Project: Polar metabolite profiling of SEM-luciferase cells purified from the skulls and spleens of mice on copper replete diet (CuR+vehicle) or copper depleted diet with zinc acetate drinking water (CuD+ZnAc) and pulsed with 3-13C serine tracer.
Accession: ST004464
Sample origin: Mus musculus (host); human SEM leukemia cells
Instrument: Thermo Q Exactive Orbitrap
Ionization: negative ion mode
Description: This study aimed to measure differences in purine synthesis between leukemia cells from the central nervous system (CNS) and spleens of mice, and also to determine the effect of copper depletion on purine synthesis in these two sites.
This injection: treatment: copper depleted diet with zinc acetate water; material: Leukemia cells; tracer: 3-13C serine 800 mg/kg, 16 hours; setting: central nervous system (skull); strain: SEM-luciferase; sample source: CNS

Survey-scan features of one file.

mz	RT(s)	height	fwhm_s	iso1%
369.086	411	6.8e5	9	-
585.025	411	5.5e5	9	-
353.037	411	4.9e5	20	-
441.043	411	3.3e5	11	-
467.087	411	3.3e5	21	-
311.979	411	3.0e5	9	-
130.999	411	1.9e5	14	-
338.974	412	1.4e6	23	-
189.022	412	1.0e6	10	-
641.019	412	9.9e5	18	29
338.079	412	8.5e5	29	-
154.963	412	8.4e5	21	-
291.054	412	8.0e5	24	-
380.053	412	6.5e5	14	-
322.995	412	5.3e5	23	-
352.058	412	5.1e5	36	-
607.995	412	4.6e5	8	-
503.006	412	4.0e5	18	-
130.051	412	3.4e5	16	-
74.007	412	3.3e5	20	-
216.979	412	2.2e5	13	-
336.063	413	2.1e6	28	-
267.026	413	2.1e6	22	-
197.980	413	5.4e5	16	-
143.108	413	4.6e5	83	-
383.065	413	4.2e5	29	-
134.988	413	3.9e5	10	-
435.056	413	3.9e5	21	-
78.959	413	3.6e5	7	-
481.024	413	3.5e5	17	-
342.981	413	3.4e5	22	-
457.053	413	3.4e5	15	-
459.054	413	3.2e5	11	-
563.950	413	3.2e5	10	-
409.078	413	2.8e5	6	-
227.006	413	2.7e5	21	-
138.969	414	1.1e6	17	-
229.959	414	9.6e5	18	-
536.047	414	9.6e5	16	-
137.941	414	7.4e5	66	-
341.020	414	6.8e5	21	-
356.057	414	5.9e5	30	-
293.069	414	5.1e5	20	-
170.010	414	4.9e5	83	-
185.007	414	4.6e5	16	-
509.019	414	3.8e5	17	-
373.064	414	3.7e5	21	-
398.968	414	2.6e5	21	-
233.048	414	2.0e5	11	-
339.075	415	3.5e6	25	12
308.068	415	2.9e6	34	-
491.095	415	1.8e6	15	18
431.059	415	1.4e6	16	-
349.040	415	1.3e6	18	-
403.063	415	9.5e5	17	-
293.050	415	8.8e5	18	-
110.025	415	7.5e5	109	-
513.077	415	6.8e5	15	-
369.015	415	5.9e5	23	-
136.994	415	3.9e5	29	-
403.030	415	3.8e5	20	-
315.034	415	3.7e5	23	-
529.000	415	3.4e5	9	-
327.048	415	2.7e5	9	-
336.047	417	4.3e6	24	17
381.050	417	1.9e6	32	11
563.044	417	1.9e6	14	18
263.059	417	1.8e6	23	-
353.055	417	1.7e6	38	-
437.072	417	1.1e6	29	-
249.043	417	8.0e5	33	-
163.018	417	7.0e5	16	-
141.020	417	6.0e5	11	-
287.041	417	4.1e5	28	-
329.074	417	3.9e5	15	-
86.025	417	3.8e5	59	-
567.051	417	3.6e5	10	-
169.015	417	3.3e5	17	-
634.992	417	3.3e5	9	-
366.058	417	3.1e5	13	-
125.007	417	2.9e5	14	-
290.057	417	2.7e5	12	-
87.045	417	2.3e5	11	-
125.995	417	2.1e5	9	-
80.965	418	2.1e6	59	-
157.012	418	1.4e6	20	-
185.969	418	1.1e6	21	-
184.962	418	8.4e5	18	-
164.039	418	7.0e5	8	-
245.057	418	6.4e5	12	-
163.031	418	5.5e5	16	-
171.007	418	5.1e5	30	-
337.332	418	4.4e5	30	-
151.994	418	4.1e5	35	-
200.018	418	3.6e5	15	-
232.984	418	3.0e5	9	-
100.988	418	3.0e5	7	-
229.036	418	3.0e5	12	-
244.028	419	5.9e5	25	-
299.063	419	5.8e5	13	-
198.987	419	5.1e5	51	-
108.992	419	4.5e5	32	-
122.025	419	4.0e5	61	-
449.076	419	3.9e5	40	-
313.166	419	3.8e5	66	-
108.004	419	3.0e5	33	-
78.959	419	3.0e5	5	-
140.982	419	2.6e5	13	-
95.980	420	7.5e5	32	-
227.202	420	5.4e5	55	-
347.027	420	4.1e5	13	-
135.039	420	3.4e5	16	-
327.058	421	3.4e6	34	-
396.972	421	1.2e6	28	-
310.068	421	1.2e6	30	-
128.983	421	9.8e5	25	-
319.991	421	4.3e5	8	-
149.046	421	4.0e5	29	-
359.025	421	3.2e5	21	-
125.003	421	2.9e5	9	-
322.049	421	2.7e5	9	-
365.994	422	1.9e6	22	-
96.978	422	4.7e5	38	-
226.182	422	4.1e5	51	-
185.046	422	3.7e5	8	-
495.081	422	2.8e5	25	-
87.009	425	4.4e6	63	-
135.025	425	1.1e6	16	-
76.970	426	8.3e5	57	-
353.091	426	7.7e5	16	-
140.036	426	2.5e5	8	-
115.077	426	2.2e5	8	-
361.079	426	2.0e5	8	-
166.055	427	1.3e6	16	-
88.041	427	9.1e5	22	-
313.024	427	4.5e5	21	-
333.046	427	3.2e5	16	-
193.036	427	3.0e5	13	-
317.016	427	2.9e5	10	-
217.987	427	2.7e5	8	-
405.008	427	2.7e5	14	-
115.004	428	4.6e6	9	-
325.096	428	6.6e5	18	-
156.002	428	4.0e5	41	-
197.980	428	3.5e5	9	-
183.030	428	3.3e5	8	-
790.943	428	2.2e5	7	-
247.995	429	4.1e5	10	-
78.959	429	3.6e5	13	-
128.011	429	2.7e5	8	-
231.052	429	2.5e5	7	-
335.062	429	2.1e5	15	-
192.989	430	1.3e6	14	-
664.121	430	5.9e5	20	-
222.981	430	5.7e5	10	-
125.025	430	3.5e5	16	-
136.004	430	3.5e5	20	-
341.976	430	2.9e5	15	-
361.040	430	2.5e5	18	-
297.244	430	2.3e5	24	-
250.029	430	2.3e5	7	-
126.986	430	2.0e5	14	-
294.992	431	2.8e6	14	-
199.806	431	7.1e5	16	-
114.031	431	3.5e5	13	-
135.971	431	2.6e5	7	-
330.062	433	1.1e6	14	-
232.984	433	7.1e5	17	-
194.986	433	5.3e5	13	-
199.025	433	2.4e5	14	-
296.989	434	1.9e6	11	18
290.993	434	9.1e5	16	-
202.974	434	6.8e5	13	-
391.068	434	5.3e5	18	-
416.948	434	4.0e5	23	-
275.048	434	2.8e5	12	-
234.981	434	2.4e5	7	-
245.126	434	2.3e5	6	-
201.078	434	2.1e5	10	-
288.999	435	2.6e6	16	-
213.982	435	2.1e6	76	-
303.003	435	1.6e6	13	-
220.984	435	9.2e5	18	-
320.093	435	6.0e5	21	-
135.072	435	3.7e5	30	-
198.005	435	3.3e5	20	-
100.988	435	3.0e5	14	-
157.037	436	3.6e6	21	-
132.868	436	3.1e6	25	-
197.809	436	1.5e6	22	-
421.077	436	1.2e6	20	-
195.811	436	1.0e6	22	-
257.037	436	5.9e5	26	-
305.000	436	5.0e5	14	-
161.027	436	3.8e5	9	-
418.114	436	3.3e5	7	-
203.014	436	3.3e5	10	-
271.068	436	3.2e5	6	-
134.865	437	1.7e6	36	-
217.049	437	1.6e6	16	-
136.863	437	7.1e5	18	-
305.033	437	7.0e5	17	-
380.066	437	6.2e5	9	-
328.062	437	6.0e5	8	-
357.069	437	4.0e5	9	-
257.031	437	3.2e5	25	-
365.037	437	3.0e5	6	-
341.074	438	8.0e5	15	-
305.016	438	7.9e5	26	-
316.037	438	5.8e5	10	-
347.956	438	4.0e5	16	-
333.029	438	3.9e5	6	-
193.036	438	3.2e5	6	-
289.038	440	4.4e6	13	13
248.974	440	2.6e6	131	-
317.033	440	1.7e6	23	-
189.005	440	1.4e6	15	-
318.053	440	1.4e6	13	-
185.010	440	9.6e5	18	-
219.046	440	7.9e5	15	-
325.042	440	3.1e5	6	-
339.058	441	4.5e6	23	17
323.044	441	1.2e6	13	-
288.042	441	1.1e6	18	-
229.977	441	7.4e5	80	-
571.000	441	4.5e5	8	-
382.966	441	4.4e5	22	-
363.076	441	4.3e5	24	-
118.999	441	3.0e5	10	-
116.983	442	9.6e5	24	-
172.831	442	9.2e5	15	-
134.895	442	5.2e5	18	-
110.899	442	5.0e5	14	-
94.925	443	3.3e6	19	-
117.020	443	2.1e6	112	-
347.044	443	1.7e6	21	-
160.992	443	1.6e6	32	-
170.834	443	1.3e6	21	-
168.837	443	9.5e5	16	-
215.068	443	7.2e5	15	-
313.034	443	5.3e5	13	-
385.064	443	5.2e5	26	-
88.012	443	4.8e5	26	-
298.157	443	4.6e5	15	-
227.016	443	4.1e5	9	-
246.058	444	1.4e6	21	-
319.032	444	1.3e6	23	-
285.026	444	8.2e5	26	-
245.008	444	8.0e5	9	-
323.080	444	7.3e5	18	-
144.999	444	7.0e5	23	-
141.020	444	6.9e5	14	-
346.047	444	5.7e5	13	-
145.026	445	1.6e6	8	-
278.003	445	9.2e5	25	-
108.902	445	6.5e5	18	-
174.041	445	5.7e5	20	-
175.015	446	1.8e6	11	-
233.079	446	8.6e5	26	-
368.057	446	7.8e5	15	-
246.021	446	5.1e5	7	-
248.055	446	4.9e5	16	-
222.992	448	9.0e5	18	-
145.002	449	1.9e6	15	-
211.987	449	6.9e5	11	-
96.922	449	6.4e5	18	-
794.553	449	5.0e5	21	-
139.985	450	2.5e6	6	-
290.089	450	2.2e6	14	-
326.066	450	1.6e6	11	-
158.994	450	1.2e6	30	-
328.063	450	5.2e5	5	-
145.062	451	4.0e6	8	-
145.034	451	1.1e6	11	-
178.033	451	5.6e5	15	-
144.007	453	3.9e6	34	-
174.962	453	1.1e6	14	-
178.976	453	9.1e5	19	-
328.037	453	5.3e5	13	-
373.080	453	5.1e5	15	-
140.976	454	6.0e5	14	-
216.994	456	3.8e6	23	-
196.986	456	2.5e6	21	-
329.033	456	1.6e6	19	-
217.030	456	9.6e5	27	-
352.029	456	7.8e5	17	-
344.032	456	7.8e5	7	-
145.063	457	4.4e6	6	-
247.047	457	2.2e6	59	-
345.028	457	1.7e6	14	-
117.008	457	7.1e5	26	-
215.033	458	2.5e6	16	-
166.039	458	2.0e6	14	-
130.051	458	1.7e6	31	-
439.150	458	1.6e6	9	-
148.022	458	1.6e6	16	-
74.025	458	1.3e6	18	-
244.024	458	1.2e6	29	-
161.036	458	1.1e6	23	-
86.001	458	1.0e6	24	-
237.062	458	8.4e5	25	-
140.984	458	7.9e5	9	-
144.968	459	3.9e6	14	-
133.015	459	1.6e6	67	-
124.988	459	1.5e6	17	-
331.046	459	8.9e5	26	-
91.717	459	8.3e5	14	-
127.999	459	8.1e5	52	-
374.043	459	8.0e5	16	-
211.987	459	7.5e5	11	-
293.052	459	5.5e5	25	-
278.999	460	3.5e6	9	-
219.051	460	3.3e6	29	-
145.061	460	3.2e6	8	-
183.007	460	2.7e6	37	-
174.963	460	2.3e6	21	-
123.062	460	1.8e6	10	-
201.022	460	1.8e6	11	-
72.943	460	1.5e6	18	-
391.034	460	1.3e6	17	-
70.946	460	1.1e6	19	-
187.026	460	1.1e6	19	-
185.004	460	1.1e6	27	-
198.983	460	8.5e5	21	-
166.028	460	7.5e5	13	-
174.999	460	7.0e5	11	-
112.988	461	4.4e6	29	-
163.074	461	3.1e6	11	-
116.007	461	2.9e6	25	-
235.047	461	1.6e6	17	-
409.100	461	1.2e6	25	-
217.036	461	1.2e6	8	-
160.842	461	1.2e6	26	-
162.840	461	9.6e5	25	-
308.982	461	8.4e5	21	-
243.975	461	5.8e5	11	-
212.999	462	1.6e6	18	-
201.018	462	1.6e6	18	-
379.070	462	1.3e6	15	-
395.066	462	9.6e5	9	-
164.840	462	7.8e5	6	-
197.982	462	7.2e5	13	-
275.042	464	1.9e6	15	-
383.048	464	1.8e6	16	-
391.090	464	1.4e6	13	-
178.033	464	1.3e6	10	-
72.009	464	1.1e6	11	-
305.053	464	8.4e5	19	-
399.097	464	8.0e5	6	-
200.021	464	7.9e5	37	-
230.998	464	7.5e5	27	-
262.065	464	6.0e5	27	-
367.071	464	5.9e5	13	-
118.999	464	5.0e5	15	-
309.064	465	4.1e6	14	-
125.025	465	1.6e6	15	-
549.176	465	1.3e6	13	-
206.031	465	9.8e5	38	-
350.032	465	9.2e5	17	-
263.042	465	9.0e5	11	-
143.036	465	8.1e5	22	-
153.020	465	5.0e5	18	-
311.063	466	4.1e6	10	13
357.069	466	3.6e6	10	17
588.177	466	2.5e6	13	-
364.058	466	1.3e6	19	-
245.959	466	9.2e5	11	-
174.041	466	8.1e5	24	-
387.080	466	7.9e5	7	-
308.068	467	1.3e6	14	-
215.057	467	1.3e6	17	-
233.067	467	1.2e6	17	-
397.089	467	7.3e5	6	-
578.950	467	7.3e5	14	-
173.046	467	6.6e5	17	-
368.090	468	1.7e6	10	-
396.972	468	1.0e6	11	-
136.863	468	8.3e5	15	-
185.987	468	6.1e5	14	-
265.038	468	4.3e5	8	-
229.036	468	4.3e5	15	-
686.104	468	4.2e5	6	-
402.119	468	4.0e5	8	-
422.145	469	2.6e6	8	-
563.951	469	2.5e6	17	25
223.000	469	1.1e6	8	-
141.981	469	7.7e5	18	-
589.179	469	7.1e5	9	-
254.079	469	6.0e5	17	-
369.029	469	4.2e5	9	-
73.794	469	3.6e5	8	-
334.077	470	3.1e6	24	-
432.129	470	3.1e6	11	-
337.059	470	2.7e6	15	-
506.097	470	7.8e5	17	-
213.999	470	7.5e5	14	-
100.004	470	6.7e5	19	-
297.884	470	6.0e5	15	-
137.025	470	5.9e5	14	-
468.106	470	5.4e5	9	-
